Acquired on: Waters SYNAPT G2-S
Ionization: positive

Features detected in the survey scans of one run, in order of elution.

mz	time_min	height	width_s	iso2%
667.547	10.42	2.3e2	24	-
557.211	10.43	3.9e2	14	-
479.210	10.43	2.4e2	15	-
363.155	10.45	3.0e2	22	-
334.127	10.45	2.3e2	12	-
389.390	10.45	2.3e2	36	-
376.352	10.47	2.9e2	16	-
258.075	10.47	2.6e2	35	-
659.221	10.47	2.3e2	18	-
573.187	10.49	3.1e2	10	-
268.260	10.49	3.0e2	29	-
130.048	10.49	3.0e2	16	-
338.158	10.49	2.8e2	20	-
346.064	10.49	2.7e2	18	-
454.154	10.49	2.2e2	7	-
766.631	10.51	5.3e2	16	-
300.109	10.51	4.4e2	18	-
793.661	10.51	3.0e2	18	-
360.081	10.51	2.8e2	26	-
236.924	10.51	2.5e2	26	-
105.952	10.51	2.4e2	44	-
729.281	10.51	2.3e2	25	-
252.139	10.51	2.3e2	26	-
415.031	10.51	2.3e2	14	-
570.447	10.53	2.6e2	10	-
332.302	10.53	2.5e2	10	-
300.211	10.55	2.9e2	34	-
836.215	10.57	4.9e2	14	-
696.614	10.57	4.9e2	14	-
311.129	10.57	4.1e2	8	-
373.134	10.57	3.2e2	35	-
613.172	10.57	3.1e2	21	-
289.086	10.57	2.8e2	17	-
266.114	10.60	3.0e2	16	-
144.980	10.60	2.9e2	46	-
399.353	10.60	2.8e2	12	-
269.105	10.60	2.5e2	7	-
682.564	10.62	2.8e2	11	-
643.245	10.62	2.8e2	22	-
580.282	10.62	2.3e2	10	-
810.359	10.65	2.4e2	18	-
709.633	10.65	2.3e2	7	-
538.155	10.67	2.9e2	24	-
843.379	10.67	2.8e2	8	-
317.074	10.67	2.5e2	12	-
258.275	10.69	4.2e2	7	-
707.576	10.69	3.5e2	10	-
280.091	10.69	2.3e2	28	-
487.152	10.70	4.0e2	7	-
376.351	10.70	3.4e2	38	-
290.068	10.72	3.7e2	13	-
144.100	10.72	2.6e2	9	-
688.192	10.74	3.6e2	17	-
287.089	10.74	3.3e2	9	-
766.637	10.75	3.9e2	11	-
667.577	10.78	5.0e2	27	-
346.062	10.78	2.8e2	6	-
268.260	10.78	2.6e2	14	-
276.102	10.78	2.6e2	10	-
644.483	10.80	2.8e2	11	-
800.578	10.80	2.7e2	9	-
360.079	10.80	2.6e2	10	-
420.233	10.80	2.4e2	17	-
170.126	10.82	3.5e2	30	-
185.060	10.82	2.3e2	17	-
171.146	10.85	4.6e2	12	-
638.290	10.85	2.4e2	10	-
707.571	10.87	2.6e2	6	-
403.097	10.87	2.4e2	9	-
332.347	10.87	2.3e2	5	-
152.068	10.89	2.7e2	24	-
332.107	10.90	2.9e2	12	-
667.583	10.92	3.1e2	14	-
762.189	10.92	3.0e2	7	-
393.244	10.92	2.4e2	19	-
350.106	10.95	4.3e2	9	-
227.180	10.95	2.4e2	11	-
306.301	10.97	3.7e2	11	-
173.080	10.97	2.8e2	14	-
355.064	10.99	4.9e2	25	-
652.555	11.01	4.3e2	12	-
614.475	11.02	3.0e2	12	-
528.190	11.05	4.2e2	32	-
659.213	11.05	4.2e2	6	-
233.911	11.05	2.5e2	11	-
703.524	11.05	2.3e2	13	-
814.587	11.07	4.3e2	34	-
389.391	11.07	4.1e2	16	-
258.275	11.07	4.0e2	9	-
365.104	11.07	3.2e2	12	-
112.049	11.07	3.2e2	54	-
600.457	11.07	3.1e2	24	-
166.069	11.07	2.8e2	13	-
173.077	11.07	2.8e2	7	-
708.584	11.07	2.7e2	22	-
226.140	11.07	2.5e2	24	-
387.089	11.09	5.3e2	16	-
557.211	11.09	4.8e2	32	-
266.114	11.09	4.3e2	22	-
217.100	11.09	3.2e2	9	-
